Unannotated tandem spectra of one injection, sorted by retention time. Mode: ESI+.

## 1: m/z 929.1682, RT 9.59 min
87.048 (10), 158.963 (9), 226.952 (30), 271.159 (10), 337.105 (10), 362.926 (9), 389.251 (12), 430.912 (9), 447.291 (22), 505.341 (20), 556.864 (11), 563.381 (11), 619.406 (9), 621.417 (21), 679.461 (23), 737.508 (20), 795.542 (13), 796.547 (10), 853.585 (10), 881.284 (10), 887.076 (8), 907.616 (20), 908.125 (26), 908.543 (9), 908.620 (12), 912.630 (8), 923.753 (8), 924.344 (8), 929.169 (100)

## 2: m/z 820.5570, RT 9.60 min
90.978 (2), 120.985 (3), 157.122 (3), 158.104 (2), 158.126 (3), 158.962 (6), 226.949 (17), 252.176 (2), 297.107 (2), 315.973 (2), 362.927 (3), 379.914 (2), 447.909 (3), 485.238 (2), 546.823 (3), 651.871 (3), 652.967 (2), 740.994 (2), 764.193 (5), 764.534 (4), 785.501 (3), 786.014 (3), 786.503 (3), 786.883 (2), 797.559 (6), 797.988 (4), 798.060 (11), 798.558 (3), 799.076 (2), 816.858 (2), 817.208 (3), 817.482 (2), 817.595 (3), 818.076 (4), 818.565 (6), 820.553 (100)

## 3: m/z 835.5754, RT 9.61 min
106.964 (4), 157.110 (4), 158.964 (23), 170.117 (5), 174.088 (4), 175.132 (4), 193.099 (4), 215.150 (5), 216.922 (6), 226.951 (49), 227.954 (7), 235.177 (4), 243.940 (4), 298.973 (4), 336.933 (4), 362.923 (19), 394.278 (4), 430.911 (16), 480.333 (4), 498.904 (9), 566.927 (8), 629.121 (4), 634.887 (5), 679.453 (4), 768.507 (4), 783.148 (4), 783.526 (7), 789.826 (5), 802.817 (4), 807.035 (4), 816.210 (4), 820.037 (4), 832.927 (4), 833.597 (10), 835.582 (100)

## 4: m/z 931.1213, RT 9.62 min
99.080 (1), 158.965 (2), 175.131 (1), 226.953 (4), 233.173 (2), 252.875 (2), 273.181 (1), 302.205 (2), 362.928 (2), 389.247 (1), 430.912 (2), 563.370 (2), 624.855 (1), 679.456 (2), 737.502 (2), 795.547 (2), 853.586 (1), 861.477 (1), 878.604 (3), 901.599 (2), 902.099 (2), 902.590 (1), 907.621 (5), 908.120 (8), 908.622 (2), 909.003 (1), 920.665 (2), 928.136 (4), 928.210 (1), 928.648 (10), 929.164 (13), 931.122 (100)

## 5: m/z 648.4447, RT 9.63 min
81.031 (2), 184.886 (3), 226.951 (12), 243.938 (6), 313.190 (3), 337.054 (4), 337.103 (47), 338.106 (4), 362.931 (3), 368.370 (3), 409.742 (2), 447.293 (2), 489.694 (2), 590.842 (3), 596.671 (2), 617.471 (3), 622.429 (2), 628.422 (3), 628.759 (51), 629.094 (28), 629.428 (9), 629.764 (4), 630.098 (5), 630.901 (3), 646.433 (9), 646.945 (5), 648.444 (100)

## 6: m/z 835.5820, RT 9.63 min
90.977 (4), 157.125 (5), 158.962 (8), 216.928 (3), 226.951 (27), 294.939 (6), 310.909 (4), 322.225 (3), 362.924 (15), 365.143 (3), 429.293 (3), 430.918 (11), 445.280 (3), 465.230 (4), 498.895 (5), 566.888 (6), 602.269 (3), 634.877 (4), 640.411 (3), 672.817 (4), 679.487 (3), 702.843 (3), 716.906 (3), 741.164 (3), 770.855 (3), 782.867 (4), 783.534 (10), 783.886 (8), 784.192 (5), 784.244 (3), 831.609 (3), 833.093 (4), 833.205 (4), 833.601 (3), 835.578 (100)

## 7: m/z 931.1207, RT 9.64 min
87.044 (3), 216.926 (1), 226.953 (4), 389.246 (1), 420.879 (1), 855.589 (1), 878.602 (2), 879.100 (2), 885.122 (1), 885.621 (1), 901.597 (1), 902.088 (1), 902.595 (1), 907.614 (7), 908.123 (5), 908.620 (5), 908.855 (1), 909.137 (2), 909.616 (2), 910.132 (1), 926.259 (1), 928.146 (8), 928.525 (1), 928.573 (1), 928.649 (6), 928.716 (1), 929.158 (7), 929.293 (1), 931.122 (100)

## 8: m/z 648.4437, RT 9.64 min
90.978 (3), 155.068 (2), 158.965 (3), 184.888 (2), 186.126 (2), 213.106 (3), 216.923 (2), 226.952 (5), 337.105 (21), 338.103 (4), 343.091 (2), 389.265 (2), 467.311 (2), 605.079 (2), 611.397 (2), 627.621 (2), 628.414 (5), 628.765 (9), 628.818 (2), 629.094 (8), 629.165 (2), 629.431 (6), 629.765 (6), 646.436 (9), 646.897 (2), 646.930 (4), 648.443 (100)

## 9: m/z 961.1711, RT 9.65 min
158.965 (2), 200.950 (3), 216.920 (2), 226.954 (19), 230.993 (2), 320.859 (2), 352.896 (4), 430.912 (2), 447.287 (3), 531.816 (2), 564.379 (2), 796.549 (2), 907.622 (4), 908.127 (3), 913.648 (2), 930.631 (10), 931.125 (20), 931.636 (28), 932.151 (16), 932.645 (7), 933.142 (2), 937.656 (2), 956.779 (2), 957.012 (3), 957.155 (2), 957.260 (2), 957.661 (6), 958.010 (4), 958.215 (2), 958.338 (3), 958.671 (4), 958.732 (4), 958.827 (2), 959.152 (3), 959.656 (23), 961.170 (100)

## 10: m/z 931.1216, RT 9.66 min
87.045 (3), 158.966 (2), 216.921 (1), 226.950 (3), 241.105 (1), 261.171 (1), 320.861 (1), 392.883 (1), 430.909 (1), 505.336 (1), 603.404 (1), 735.480 (1), 799.549 (1), 821.066 (1), 879.095 (1), 884.607 (1), 885.128 (1), 901.609 (1), 902.100 (1), 902.601 (1), 907.617 (7), 908.124 (7), 908.623 (3), 909.118 (2), 909.622 (1), 922.616 (1), 927.689 (1), 928.145 (7), 928.642 (8), 929.068 (1), 929.151 (7), 929.344 (1), 929.387 (1), 931.122 (100)

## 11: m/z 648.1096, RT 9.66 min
158.963 (2), 226.951 (5), 247.832 (2), 337.103 (15), 338.111 (2), 362.921 (1), 387.226 (2), 389.245 (2), 441.134 (1), 447.899 (1), 609.383 (1), 611.894 (1), 619.840 (2), 628.758 (8), 629.089 (8), 629.443 (4), 643.920 (2), 646.436 (3), 648.110 (100)

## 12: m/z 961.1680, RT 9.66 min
158.962 (3), 184.889 (2), 216.924 (8), 219.063 (2), 226.949 (12), 242.846 (2), 267.020 (2), 332.228 (2), 337.108 (2), 362.928 (3), 420.895 (2), 447.309 (3), 488.879 (2), 524.861 (2), 624.855 (3), 823.923 (2), 873.599 (2), 908.137 (2), 912.639 (2), 930.624 (19), 931.115 (20), 931.558 (2), 931.634 (23), 931.801 (2), 932.118 (5), 932.158 (7), 932.646 (4), 933.173 (2), 953.317 (2), 957.310 (3), 957.650 (5), 958.484 (2), 958.677 (2), 959.199 (5), 959.656 (34), 961.166 (100)

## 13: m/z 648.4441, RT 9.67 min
99.082 (1), 117.091 (2), 157.103 (1), 175.131 (1), 186.121 (1), 215.143 (1), 226.953 (1), 233.175 (1), 243.156 (1), 267.178 (1), 286.862 (2), 305.869 (1), 337.105 (11), 338.110 (2), 467.305 (1), 628.069 (1), 628.422 (2), 628.760 (4), 629.099 (4), 629.427 (2), 644.768 (1), 646.454 (2), 646.792 (1), 646.929 (2), 648.443 (100)

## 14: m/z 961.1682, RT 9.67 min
99.082 (1), 117.091 (2), 158.965 (2), 226.953 (7), 243.939 (2), 337.105 (1), 362.924 (2), 447.297 (1), 563.369 (2), 609.278 (1), 638.346 (1), 737.499 (2), 790.689 (1), 881.858 (1), 890.126 (1), 909.055 (1), 930.172 (1), 930.619 (13), 931.124 (12), 931.627 (9), 932.144 (6), 932.651 (4), 938.639 (1), 954.731 (1), 957.349 (1), 957.664 (3), 957.993 (2), 958.185 (4), 958.699 (6), 958.795 (2), 958.960 (1), 959.003 (1), 959.190 (3), 959.431 (1), 959.659 (22), 961.170 (100)

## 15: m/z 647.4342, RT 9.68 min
99.080 (8), 117.093 (9), 175.133 (8), 200.950 (6), 215.146 (5), 226.947 (5), 306.207 (6), 331.228 (6), 337.106 (43), 389.258 (6), 448.297 (5), 503.319 (5), 628.434 (7), 628.769 (12), 629.068 (6), 629.427 (5), 641.437 (7), 647.434 (100)

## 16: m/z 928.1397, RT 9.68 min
87.044 (50), 226.952 (30), 294.939 (9), 298.973 (7), 320.853 (8), 352.895 (9), 362.926 (15), 430.920 (8), 626.849 (7), 764.495 (8), 805.530 (7), 879.105 (8), 883.459 (9), 884.584 (9), 902.594 (9), 907.617 (100), 907.707 (10), 907.924 (8), 908.117 (55), 908.615 (47), 908.872 (7), 909.114 (16), 916.205 (7), 923.999 (7), 924.116 (10), 924.314 (7), 924.729 (8), 925.686 (7), 928.149 (49)

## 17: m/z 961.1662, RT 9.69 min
117.091 (1), 158.961 (2), 216.924 (1), 226.955 (2), 273.128 (1), 362.931 (1), 430.907 (1), 447.295 (1), 563.362 (1), 624.842 (1), 677.445 (1), 679.468 (1), 737.497 (1), 789.565 (1), 795.537 (1), 825.744 (1), 851.575 (1), 907.630 (1), 908.127 (1), 930.615 (9), 931.123 (9), 931.630 (6), 932.129 (3), 932.646 (2), 933.650 (1), 945.686 (1), 957.180 (1), 957.326 (1), 957.663 (2), 958.191 (3), 958.681 (4), 958.998 (2), 959.187 (2), 959.493 (1), 959.657 (13), 961.169 (100)

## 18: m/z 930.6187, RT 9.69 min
87.044 (2), 158.963 (1), 216.924 (1), 226.955 (3), 230.986 (1), 241.109 (1), 341.198 (1), 362.929 (1), 365.146 (1), 429.282 (1), 457.282 (1), 458.290 (1), 533.354 (1), 563.372 (1), 772.917 (1), 777.547 (1), 844.064 (1), 850.091 (1), 878.577 (1), 878.762 (1), 879.615 (2), 885.115 (1), 903.145 (1), 907.621 (10), 907.716 (1), 908.124 (6), 908.618 (5), 909.122 (2), 909.627 (1), 928.140 (7), 928.646 (8), 929.072 (1), 930.622 (100)

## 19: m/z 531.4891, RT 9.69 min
90.978 (32), 120.968 (4), 158.963 (39), 226.952 (82), 227.955 (7), 269.065 (5), 298.971 (5), 362.921 (7), 397.093 (4), 529.327 (8), 531.483 (100)

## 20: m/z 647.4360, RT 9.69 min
81.031 (4), 175.132 (4), 247.826 (3), 273.187 (4), 313.198 (3), 325.215 (5), 331.224 (3), 337.103 (20), 363.913 (5), 389.258 (6), 447.288 (4), 467.306 (5), 563.380 (3), 609.984 (3), 628.751 (6), 643.503 (3), 647.436 (100)

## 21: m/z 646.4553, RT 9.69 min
101.095 (21), 198.122 (19), 226.945 (18), 244.165 (29), 247.830 (29), 267.174 (19), 302.211 (19), 306.207 (25), 337.107 (100), 389.245 (42), 439.289 (20), 445.283 (23), 447.292 (20), 496.326 (29), 563.376 (31), 604.160 (18), 611.382 (19), 611.888 (22), 621.422 (20), 623.407 (19), 632.629 (19), 641.118 (22)

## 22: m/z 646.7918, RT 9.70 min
117.090 (18), 175.135 (24), 186.122 (34), 226.949 (21), 248.166 (23), 267.178 (46), 273.185 (18), 325.219 (23), 337.106 (100), 505.337 (20), 563.373 (27), 621.424 (33), 622.407 (16), 646.797 (31)

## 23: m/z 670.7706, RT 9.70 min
90.974 (6), 158.960 (12), 226.951 (17), 227.957 (8), 297.063 (5), 311.297 (4), 337.094 (4), 362.921 (17), 395.265 (5), 430.916 (4), 437.880 (4), 589.472 (5), 619.206 (5), 621.932 (5), 629.437 (4), 629.760 (7), 640.411 (5), 646.433 (4), 647.331 (5), 647.426 (14), 647.778 (15), 648.045 (7), 648.110 (100), 648.196 (4), 648.439 (91), 648.778 (77), 649.113 (29), 649.282 (4), 649.452 (7), 649.792 (7), 657.821 (5), 667.111 (4), 667.451 (9), 667.768 (10)

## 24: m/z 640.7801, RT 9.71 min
81.033 (9), 99.079 (12), 115.073 (10), 117.090 (25), 186.122 (9), 197.121 (9), 200.954 (11), 215.149 (10), 226.952 (11), 244.165 (10), 247.829 (28), 267.177 (12), 371.241 (13), 387.234 (10), 404.782 (9), 438.286 (19), 447.303 (10), 448.289 (9), 467.812 (13), 516.361 (9), 545.363 (14), 554.364 (13), 558.154 (9), 572.889 (10), 622.757 (9), 623.434 (9), 636.937 (11), 637.182 (17), 637.430 (24), 637.677 (12), 637.934 (17), 638.091 (100), 638.175 (10), 638.432 (99), 638.761 (59), 639.100 (23)

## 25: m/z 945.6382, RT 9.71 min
115.076 (4), 175.128 (4), 200.954 (3), 215.155 (3), 226.950 (30), 233.181 (4), 244.173 (5), 253.201 (3), 273.181 (3), 294.937 (3), 302.206 (5), 302.710 (4), 337.109 (8), 389.258 (6), 430.899 (4), 484.863 (3), 505.339 (5), 557.861 (4), 591.395 (4), 621.430 (4), 737.533 (3), 795.547 (4), 854.584 (6), 866.080 (4), 905.750 (3), 908.637 (3), 919.319 (5), 922.648 (9), 923.137 (7), 923.643 (9), 930.939 (3), 941.463 (3), 943.185 (4), 943.675 (5), 944.135 (6), 945.646 (100)

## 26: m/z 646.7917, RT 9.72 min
81.031 (36), 101.096 (53), 157.121 (40), 186.122 (53), 244.167 (34), 247.825 (62), 267.177 (41), 273.187 (38), 305.875 (64), 325.224 (47), 337.105 (100), 409.269 (74), 409.767 (49), 445.281 (39), 563.381 (48), 641.119 (47), 646.799 (69)

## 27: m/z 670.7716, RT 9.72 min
226.954 (15), 430.917 (4), 647.435 (9), 647.764 (5), 648.106 (100), 648.439 (91), 648.778 (59), 649.114 (19), 649.440 (9)

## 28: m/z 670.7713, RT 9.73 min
158.966 (7), 226.954 (9), 647.772 (6), 648.110 (100), 648.447 (82), 648.782 (46), 649.111 (27), 649.443 (9), 649.777 (6), 667.116 (7)

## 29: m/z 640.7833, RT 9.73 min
81.033 (10), 101.097 (7), 117.089 (14), 157.102 (10), 158.964 (8), 175.125 (10), 200.953 (8), 233.174 (7), 244.172 (7), 247.829 (10), 248.163 (11), 267.179 (27), 273.185 (10), 302.214 (7), 313.197 (9), 322.210 (8), 380.248 (14), 389.254 (11), 400.269 (7), 409.261 (16), 438.289 (9), 438.801 (9), 447.293 (16), 458.802 (7), 467.316 (15), 505.338 (10), 524.339 (9), 545.368 (10), 563.385 (9), 637.184 (12), 637.437 (11), 637.684 (12), 638.094 (100), 638.430 (94), 638.770 (85), 639.094 (17)

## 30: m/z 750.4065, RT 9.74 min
226.951 (5), 331.150 (7), 693.355 (20), 694.345 (5), 695.359 (9), 709.312 (7), 709.380 (100), 710.393 (43), 711.380 (58), 712.383 (18), 713.386 (6), 747.493 (8), 748.501 (7)

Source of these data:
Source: Homo sapiens
Instrument: maXis
Material: feces
Dataset: Danone fermentation study
MassIVE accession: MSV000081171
